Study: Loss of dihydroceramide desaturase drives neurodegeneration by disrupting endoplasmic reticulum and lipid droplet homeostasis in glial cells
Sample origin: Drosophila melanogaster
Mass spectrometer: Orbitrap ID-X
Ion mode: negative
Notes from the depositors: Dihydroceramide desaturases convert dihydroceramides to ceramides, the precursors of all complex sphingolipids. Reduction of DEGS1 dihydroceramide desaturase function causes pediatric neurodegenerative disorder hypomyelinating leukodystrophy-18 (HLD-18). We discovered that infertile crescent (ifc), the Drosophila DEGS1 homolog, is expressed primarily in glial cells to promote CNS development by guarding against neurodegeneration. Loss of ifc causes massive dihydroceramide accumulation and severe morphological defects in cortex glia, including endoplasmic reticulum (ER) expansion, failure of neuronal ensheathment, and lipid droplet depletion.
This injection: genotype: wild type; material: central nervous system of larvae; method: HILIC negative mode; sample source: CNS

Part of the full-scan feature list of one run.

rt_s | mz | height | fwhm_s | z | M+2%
443 | 88.040 | 4.4e4 | 17 | 1 | -
443 | 128.035 | 3.4e4 | 27 | - | -
443 | 91.030 | 2.6e4 | 38 | - | -
445 | 94.981 | 1.5e5 | 23 | - | -
445 | 91.022 | 1.2e5 | 15 | - | -
449 | 126.905 | 5.1e4 | 8 | - | -
449 | 97.041 | 2.9e4 | 17 | - | -
449 | 98.025 | 2.7e4 | 48 | - | -
451 | 91.022 | 1.3e5 | 54 | - | -
453 | 565.048 | 6.0e4 | 10 | 1 | 4
454 | 93.009 | 1.1e5 | 42 | - | -
454 | 116.035 | 3.9e4 | 36 | 1 | -
454 | 166.054 | 3.2e4 | 159 | 1 | -
454 | 362.051 | 2.9e4 | 8 | 1 | -
458 | 126.905 | 5.2e4 | 21 | - | -
458 | 88.040 | 4.5e4 | 15 | - | -
458 | 128.035 | 3.8e4 | 15 | - | -
458 | 112.985 | 3.5e4 | 27 | - | -
460 | 94.980 | 3.6e4 | 12 | - | -
464 | 96.960 | 9.8e4 | 13 | - | -
466 | 259.023 | 3.6e5 | 10 | 1 | 1
468 | 88.040 | 4.1e4 | 10 | - | -
470 | 88.988 | 9.0e4 | 19 | 1 | -
470 | 128.035 | 3.5e4 | 8 | 1 | -
476 | 96.960 | 1.9e5 | 10 | - | -
477 | 184.985 | 5.2e4 | 11 | - | -
479 | 194.928 | 8.6e4 | 8 | - | -
479 | 98.956 | 3.2e4 | 8 | - | -
481 | 282.953 | 5.1e4 | 10 | - | -
483 | 126.905 | 5.2e4 | 11 | - | -
483 | 505.990 | 3.5e4 | 11 | 1 | -
485 | 184.986 | 1.5e5 | 11 | 1 | 1
485 | 128.035 | 3.5e4 | 17 | - | -
485 | 253.071 | 3.0e4 | 10 | 1 | -
485 | 93.001 | 2.6e4 | 59 | - | -
487 | 93.009 | 1.2e5 | 29 | - | -
487 | 96.970 | 7.7e4 | 13 | - | -
489 | 97.041 | 2.9e4 | 15 | - | -
495 | 126.905 | 5.1e4 | 15 | - | -
495 | 99.020 | 5.0e4 | 96 | - | -
495 | 128.035 | 3.6e4 | 15 | - | -
498 | 91.022 | 1.4e5 | 29 | - | -
498 | 166.975 | 5.1e4 | 6 | - | -
504 | 91.030 | 2.6e4 | 11 | - | -
506 | 94.981 | 1.9e5 | 15 | - | -
506 | 116.928 | 4.8e4 | 15 | - | -
506 | 83.025 | 3.0e4 | 23 | - | -
508 | 91.022 | 1.7e5 | 15 | 1 | 2
508 | 93.009 | 1.4e5 | 10 | 1 | -
508 | 126.905 | 5.6e4 | 32 | - | -
508 | 88.040 | 4.8e4 | 21 | 1 | -
508 | 128.035 | 3.7e4 | 10 | 1 | -
508 | 112.985 | 3.4e4 | 36 | - | -
508 | 74.025 | 3.0e4 | 113 | - | -
508 | 98.025 | 2.9e4 | 36 | - | -
512 | 91.021 | 3.3e4 | 15 | - | -
516 | 93.009 | 1.1e5 | 11 | - | -
516 | 83.025 | 2.5e4 | 19 | - | -
521 | 94.981 | 1.6e5 | 8 | - | -
521 | 97.041 | 3.1e4 | 15 | - | -
523 | 128.035 | 3.6e4 | 19 | - | -
525 | 94.981 | 1.6e5 | 21 | - | -
525 | 94.980 | 3.4e4 | 27 | - | -
527 | 93.009 | 1.2e5 | 13 | - | -
527 | 97.041 | 3.2e4 | 21 | - | -
527 | 93.008 | 2.6e4 | 25 | - | -
531 | 93.009 | 1.1e5 | 8 | - | -
531 | 93.001 | 2.8e4 | 44 | - | -
533 | 91.022 | 1.4e5 | 8 | - | -
533 | 174.956 | 1.4e5 | 11 | - | -
535 | 191.020 | 5.6e4 | 31 | 1 | -
542 | 174.956 | 2.4e5 | 10 | 1 | -
542 | 338.989 | 7.9e4 | 11 | 1 | -
544 | 93.009 | 1.2e5 | 31 | - | -
544 | 196.938 | 2.5e4 | 23 | - | -
546 | 88.040 | 4.3e4 | 15 | - | -
546 | 128.035 | 3.2e4 | 13 | - | -
546 | 93.001 | 2.6e4 | 15 | 1 | -
548 | 156.946 | 2.0e5 | 19 | - | -
548 | 156.944 | 3.4e4 | 19 | - | -
550 | 94.981 | 1.2e5 | 10 | - | -
550 | 97.041 | 2.8e4 | 8 | - | -
552 | 88.040 | 4.2e4 | 37 | - | -
554 | 174.956 | 3.5e5 | 13 | - | -
554 | 91.022 | 1.5e5 | 12 | - | -
554 | 112.985 | 2.8e4 | 8 | - | -
558 | 156.944 | 4.2e4 | 8 | 1 | -
560 | 93.009 | 1.2e5 | 8 | - | -
560 | 128.035 | 3.3e4 | 13 | - | -
560 | 196.938 | 3.1e4 | 17 | - | -
562 | 112.985 | 3.1e4 | 13 | - | -
564 | 83.025 | 2.6e4 | 54 | - | -
565 | 156.946 | 2.8e5 | 19 | - | -
565 | 126.905 | 4.6e4 | 17 | - | -
565 | 128.035 | 3.4e4 | 23 | - | -
567 | 97.041 | 2.6e4 | 29 | - | -
575 | 112.985 | 3.0e4 | 33 | - | -
581 | 174.957 | 4.2e5 | 29 | - | -
581 | 94.981 | 1.2e5 | 38 | - | -
581 | 93.009 | 1.2e5 | 17 | - | -
583 | 156.946 | 3.2e5 | 19 | - | -
583 | 126.905 | 4.6e4 | 17 | - | -
583 | 93.001 | 2.8e4 | 38 | - | -
585 | 91.022 | 1.5e5 | 12 | - | -
585 | 99.020 | 4.0e4 | 58 | - | -
585 | 196.939 | 3.2e4 | 21 | - | -
588 | 350.921 | 4.8e4 | 108 | 1 | -
588 | 126.905 | 4.5e4 | 19 | - | -
588 | 128.035 | 3.4e4 | 65 | - | -
592 | 91.022 | 1.5e5 | 21 | - | -
594 | 156.946 | 3.2e5 | 8 | 1 | 1
596 | 174.957 | 4.3e5 | 31 | 1 | -
600 | 97.041 | 2.9e4 | 33 | - | -
600 | 93.001 | 2.7e4 | 17 | 1 | -
606 | 156.946 | 3.2e5 | 12 | - | -
608 | 126.905 | 4.8e4 | 10 | - | -
608 | 196.939 | 3.4e4 | 23 | - | -
608 | 93.001 | 2.9e4 | 8 | - | -
612 | 99.020 | 3.7e4 | 8 | - | -
615 | 91.022 | 1.5e5 | 10 | - | -
615 | 93.009 | 1.1e5 | 23 | 1 | -
615 | 93.001 | 2.8e4 | 17 | 1 | -
619 | 91.022 | 1.6e5 | 23 | - | -
619 | 88.040 | 4.5e4 | 52 | 1 | -
629 | 156.946 | 2.9e5 | 12 | 1 | -
629 | 238.892 | 3.4e4 | 10 | - | -
631 | 93.009 | 1.2e5 | 13 | - | -
631 | 97.041 | 2.8e4 | 10 | - | -
637 | 91.022 | 1.5e5 | 15 | - | -
637 | 93.009 | 1.2e5 | 12 | - | -
638 | 93.008 | 2.7e4 | 15 | - | -
642 | 156.946 | 3.0e5 | 15 | 1 | -
642 | 94.981 | 1.2e5 | 8 | - | -
642 | 93.009 | 1.2e5 | 10 | - | -
644 | 93.001 | 3.1e4 | 29 | 1 | -
648 | 99.020 | 4.2e4 | 110 | - | -
648 | 83.025 | 2.5e4 | 17 | 1 | 11
650 | 174.957 | 4.1e5 | 29 | 1 | -
650 | 91.022 | 1.7e5 | 29 | - | -
650 | 173.103 | 3.9e4 | 17 | - | -
650 | 97.041 | 3.1e4 | 21 | - | -
652 | 126.905 | 4.4e4 | 42 | - | -
652 | 131.082 | 3.5e4 | 6 | 1 | -
652 | 112.985 | 3.1e4 | 58 | - | -
656 | 93.009 | 1.2e5 | 25 | - | -
656 | 94.981 | 1.1e5 | 11 | - | -
658 | 173.104 | 1.9e5 | 13 | 1 | -
658 | 131.082 | 7.4e4 | 10 | 1 | -
658 | 97.041 | 2.7e4 | 15 | - | -
661 | 83.025 | 2.6e4 | 10 | - | -
671 | 174.956 | 3.9e5 | 16 | - | -
673 | 91.022 | 1.7e5 | 33 | - | -
677 | 174.957 | 3.9e5 | 25 | - | -
677 | 156.946 | 2.9e5 | 21 | 1 | 1
677 | 91.022 | 1.7e5 | 17 | - | -
677 | 94.981 | 1.2e5 | 81 | - | -
677 | 88.040 | 4.1e4 | 29 | - | -
677 | 93.001 | 3.4e4 | 44 | - | -
677 | 97.041 | 3.1e4 | 31 | - | -
677 | 112.985 | 2.9e4 | 33 | - | -
689 | 126.905 | 4.4e4 | 29 | - | -
690 | 94.981 | 1.2e5 | 15 | - | -
690 | 83.025 | 2.7e4 | 27 | - | -
698 | 128.035 | 3.3e4 | 8 | 1 | -
698 | 116.928 | 3.0e4 | 19 | - | -
700 | 156.946 | 2.7e5 | 21 | 1 | 1
700 | 83.025 | 2.7e4 | 8 | - | -
708 | 88.040 | 4.2e4 | 52 | - | -
708 | 93.001 | 3.4e4 | 43 | - | -
708 | 112.985 | 3.0e4 | 43 | - | -
710 | 100.985 | 5.5e4 | 12 | - | -
710 | 126.905 | 4.0e4 | 29 | - | -
712 | 91.022 | 1.7e5 | 31 | - | -
712 | 144.975 | 4.8e4 | 8 | - | -
712 | 99.020 | 4.1e4 | 26 | - | -
717 | 196.938 | 9.6e4 | 22 | - | -
719 | 144.975 | 4.9e5 | 7 | 1 | -
719 | 166.955 | 1.4e5 | 7 | 1 | 6
719 | 612.797 | 2.8e4 | 6 | 1 | -
721 | 188.936 | 1.0e5 | 7 | - | -
721 | 162.958 | 8.8e4 | 5 | 1 | 6
721 | 144.973 | 8.4e4 | 5 | 1 | 8
721 | 184.968 | 7.7e4 | 7 | - | -
721 | 268.920 | 3.4e4 | 7 | - | -
723 | 228.932 | 1.0e6 | 12 | 1 | 1
723 | 188.939 | 9.3e5 | 12 | 1 | 1
723 | 334.896 | 5.8e5 | 12 | 1 | 1
723 | 122.967 | 5.7e5 | 11 | 1 | 1
723 | 294.904 | 5.4e5 | 12 | 1 | 1
723 | 400.868 | 5.1e5 | 11 | 1 | 1
723 | 268.924 | 4.1e5 | 12 | 1 | 1
723 | 440.861 | 1.3e5 | 11 | 1 | -
723 | 188.937 | 1.3e5 | 12 | 1 | 7
723 | 228.928 | 1.3e5 | 12 | - | -
723 | 347.886 | 1.2e5 | 11 | 1 | -
723 | 122.966 | 1.1e5 | 13 | 1 | 3
723 | 367.882 | 8.9e4 | 9 | - | -
723 | 506.834 | 8.1e4 | 11 | 1 | -
723 | 272.922 | 6.0e4 | 12 | - | -
723 | 202.953 | 5.9e4 | 12 | - | -
